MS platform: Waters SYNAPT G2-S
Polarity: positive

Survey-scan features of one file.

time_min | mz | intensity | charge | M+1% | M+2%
5.29 | 142.954 | 1.1e2 | - | - | -
5.29 | 429.243 | 4.8e1 | - | - | -
5.29 | 383.260 | 1.4e2 | - | - | -
5.29 | 219.894 | 9.3e1 | - | - | -
5.30 | 114.959 | 1.8e2 | - | - | -
5.30 | 258.884 | 1.8e2 | - | - | -
5.30 | 100.925 | 1.7e2 | - | - | -
5.30 | 189.017 | 9.4e1 | - | - | -
5.31 | 100.950 | 2.5e2 | - | - | -
5.31 | 161.090 | 1.8e2 | - | - | -
5.31 | 187.120 | 1.6e2 | - | - | -
5.31 | 281.098 | 1.6e2 | - | - | -
5.31 | 136.105 | 1.2e2 | - | - | -
5.31 | 116.970 | 1.1e2 | - | - | -
5.31 | 133.095 | 8.7e1 | - | - | -
5.32 | 230.888 | 2.4e2 | - | - | -
5.32 | 103.948 | 1.7e2 | - | - | -
5.32 | 200.141 | 4.3e2 | - | - | -
5.32 | 268.911 | 2.5e2 | - | - | -
5.32 | 136.915 | 1.7e2 | - | - | -
5.32 | 97.984 | 7.4e1 | - | - | -
5.33 | 214.913 | 3.5e2 | - | - | -
5.33 | 195.906 | 3.1e2 | - | - | -
5.33 | 145.029 | 1.0e2 | - | - | -
5.33 | 139.957 | 9.3e1 | - | - | -
5.34 | 247.890 | 1.6e2 | - | - | -
5.34 | 122.089 | 7.6e1 | - | - | -
5.34 | 220.931 | 5.8e1 | - | - | -
5.34 | 99.962 | 1.3e2 | - | - | -
5.34 | 200.146 | 1.2e2 | - | - | -
5.34 | 284.203 | 1.0e2 | - | - | -
5.35 | 115.000 | 1.5e2 | - | - | -
5.35 | 138.966 | 1.0e2 | - | - | -
5.35 | 86.946 | 1.0e2 | - | - | -
5.35 | 166.952 | 8.8e1 | - | - | -
5.35 | 156.954 | 6.8e1 | - | - | -
5.36 | 141.977 | 2.7e2 | - | - | -
5.36 | 142.958 | 2.2e2 | - | - | -
5.36 | 105.026 | 1.2e2 | - | - | -
5.36 | 114.084 | 1.2e2 | - | - | -
